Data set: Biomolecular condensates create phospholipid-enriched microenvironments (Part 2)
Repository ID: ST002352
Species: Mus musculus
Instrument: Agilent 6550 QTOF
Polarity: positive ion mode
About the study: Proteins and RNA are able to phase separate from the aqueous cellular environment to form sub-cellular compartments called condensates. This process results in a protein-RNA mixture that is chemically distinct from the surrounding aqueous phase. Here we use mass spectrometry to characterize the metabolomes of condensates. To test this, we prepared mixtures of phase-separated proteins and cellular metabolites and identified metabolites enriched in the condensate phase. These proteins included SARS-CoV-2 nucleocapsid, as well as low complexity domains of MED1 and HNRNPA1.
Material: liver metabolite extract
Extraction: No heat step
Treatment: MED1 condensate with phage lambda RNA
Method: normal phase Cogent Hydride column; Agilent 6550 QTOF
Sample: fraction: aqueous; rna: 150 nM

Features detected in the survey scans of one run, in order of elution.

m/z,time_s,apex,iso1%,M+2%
243.2,108,2.6e4,-,-
118.1,108,2.4e4,-,-
100.1,111,2.4e4,-,-
142.1,111,2.0e4,-,-
968.1,111,1.9e4,-,-
644.5,112,2.1e4,-,-
86.1,113,2.6e4,-,-
329.3,113,2.6e4,-,-
722.5,113,2.4e4,-,-
902.2,113,1.9e4,-,-
145.1,114,3.3e4,-,-
315.3,114,3.0e4,-,-
343.3,114,2.4e4,-,-
342.1,115,2.2e4,-,-
325.3,117,3.3e4,-,-
329.2,117,2.7e4,-,-
637.3,117,1.8e4,-,-
315.2,118,3.4e4,-,-
111.0,118,2.1e4,-,-
200.1,118,1.7e4,-,-
281.2,118,1.7e4,-,-
270.2,118,1.6e4,-,-
259.2,118,1.6e4,-,-
243.2,119,3.4e4,-,-
167.1,119,2.5e4,-,-
211.2,119,2.2e4,-,-
655.3,119,1.8e4,-,-
232.2,120,1.8e4,-,-
185.1,120,1.7e4,-,-
281.2,120,1.6e4,-,-
300.3,121,2.7e4,-,-
253.2,121,2.3e4,-,-
239.2,121,2.0e4,-,-
369.3,122,2.8e4,-,-
343.3,122,2.8e4,-,-
371.3,122,2.7e4,-,-
260.2,122,2.5e4,-,-
416.2,122,2.1e4,-,-
237.2,122,2.1e4,-,-
274.2,122,2.0e4,-,-
215.1,122,2.0e4,-,-
318.2,122,1.9e4,-,-
153.1,122,1.4e4,-,-
330.3,123,3.0e4,-,-
225.2,123,2.2e4,-,-
416.3,123,1.6e4,-,-
237.1,124,3.1e4,-,-
308.2,124,2.9e4,-,-
360.3,124,2.7e4,-,-
344.3,124,2.5e4,-,-
302.2,124,2.4e4,-,-
351.2,124,1.8e4,-,-
384.3,124,1.6e4,-,-
200.1,124,1.5e4,-,-
316.3,125,2.8e4,-,-
246.2,125,2.8e4,-,-
287.2,125,2.7e4,-,-
286.2,125,2.5e4,-,-
197.1,125,2.1e4,-,-
318.2,125,2.0e4,-,-
288.2,125,1.9e4,-,-
353.3,125,1.9e4,-,-
788.6,125,1.5e4,-,-
357.3,126,2.4e4,-,-
169.1,126,1.8e4,-,-
385.3,126,1.8e4,-,-
265.2,126,1.6e4,-,-
314.3,127,3.0e4,-,-
276.2,127,2.3e4,-,-
254.2,127,1.7e4,-,-
399.3,127,1.4e4,-,-
328.3,128,2.6e4,-,-
342.3,128,2.4e4,-,-
332.2,128,2.4e4,-,-
570.5,128,2.4e4,-,-
358.3,128,2.3e4,-,-
367.3,128,1.9e4,-,-
381.3,128,1.8e4,-,-
397.4,128,1.7e4,-,-
186.1,128,1.5e4,-,-
298.3,128,1.5e4,-,-
411.4,128,1.5e4,-,-
341.3,129,3.1e4,-,-
346.3,129,2.9e4,-,-
371.3,129,2.6e4,-,-
199.2,129,2.4e4,-,-
273.2,129,2.1e4,-,-
229.2,129,1.6e4,-,-
181.1,130,2.8e4,-,-
273.2,130,2.1e4,-,-
400.3,130,1.7e4,-,-
329.3,131,3.1e4,-,-
372.3,131,2.4e4,-,-
301.2,131,2.2e4,-,-
356.3,131,2.1e4,-,-
287.2,132,2.2e4,-,-
383.3,133,1.9e4,-,-
156.1,134,1.9e4,-,-
218.1,136,1.7e4,-,-
860.7,137,3.1e4,49,-
614.5,137,2.5e4,-,-
122.1,137,1.6e4,-,-
199.2,138,2.4e4,-,-
328.3,138,2.3e4,-,-
561.1,138,1.6e4,-,-
202.1,139,3.0e4,-,-
245.2,139,2.7e4,-,-
300.3,139,2.3e4,-,-
259.2,142,2.1e4,-,-
270.3,142,1.7e4,-,-
746.6,144,2.8e4,-,-
300.1,145,2.9e4,-,-
136.1,147,3.2e4,-,-
172.1,147,2.0e4,-,-
111.1,152,2.7e4,-,-
658.5,152,2.5e4,-,-
772.6,152,1.5e4,-,-
902.2,153,2.2e4,-,-
639.1,153,1.6e4,-,-
439.1,153,1.5e4,-,-
785.5,154,1.6e4,-,-
475.3,155,2.0e4,-,-
153.0,155,1.7e4,-,-
438.4,157,1.6e4,-,-
374.1,158,1.4e4,-,-
904.7,159,2.6e4,-,-
315.2,159,2.5e4,-,-
332.2,161,2.2e4,-,-
198.1,161,1.9e4,-,-
97.1,161,1.9e4,-,-
185.1,161,1.8e4,-,-
216.2,162,2.7e4,-,-
273.2,162,2.2e4,-,-
197.1,162,1.8e4,-,-
259.2,163,2.1e4,-,-
232.2,163,1.9e4,-,-
388.3,163,1.8e4,-,-
790.6,163,1.8e4,-,-
273.2,163,1.7e4,-,-
199.2,164,2.4e4,-,-
149.0,164,2.3e4,-,-
655.3,164,1.7e4,-,-
356.3,164,1.7e4,-,-
253.2,165,2.1e4,-,-
183.1,165,2.1e4,-,-
702.5,165,1.9e4,-,-
287.2,166,2.6e4,-,-
258.2,166,1.8e4,-,-
251.2,166,1.8e4,-,-
109.1,166,1.8e4,-,-
383.3,166,1.6e4,-,-
329.3,167,2.8e4,-,-
225.1,167,2.2e4,-,-
272.2,167,2.0e4,-,-
215.1,167,1.9e4,-,-
168.1,167,1.8e4,-,-
637.3,167,1.8e4,-,-
259.2,167,1.6e4,-,-
225.2,168,2.0e4,-,-
267.2,168,2.0e4,-,-
318.2,168,1.7e4,-,-
246.2,169,2.8e4,-,-
202.1,169,1.8e4,-,-
199.1,170,2.9e4,-,-
142.0,170,2.6e4,-,-
276.2,170,2.3e4,-,-
200.1,170,1.9e4,-,-
167.1,171,2.3e4,-,-
353.3,171,2.2e4,-,-
169.1,171,1.8e4,-,-
270.3,171,1.7e4,-,-
95.1,172,2.2e4,-,-
237.2,172,2.0e4,-,-
302.2,172,1.9e4,-,-
383.3,172,1.9e4,-,-
301.2,173,3.3e4,-,-
325.3,173,2.3e4,-,-
360.3,173,2.2e4,-,-
328.3,173,2.2e4,-,-
342.3,173,2.1e4,-,-
372.3,173,2.0e4,-,-
274.2,173,1.9e4,-,-
369.3,174,2.3e4,-,-
316.3,174,2.0e4,-,-
358.3,174,2.0e4,-,-
416.2,174,1.8e4,-,-
367.3,174,1.6e4,-,-
288.2,174,1.6e4,-,-
153.1,175,2.9e4,-,-
329.3,175,2.8e4,-,-
432.2,175,2.6e4,-,-
253.2,175,2.2e4,-,-
239.2,175,1.9e4,-,-
211.2,175,1.7e4,-,-
315.3,176,3.2e4,-,-
329.3,181,2.5e4,-,-
345.1,182,2.3e4,-,-
697.3,182,1.9e4,-,-
902.2,184,2.2e4,-,-
746.6,185,1.7e4,-,-
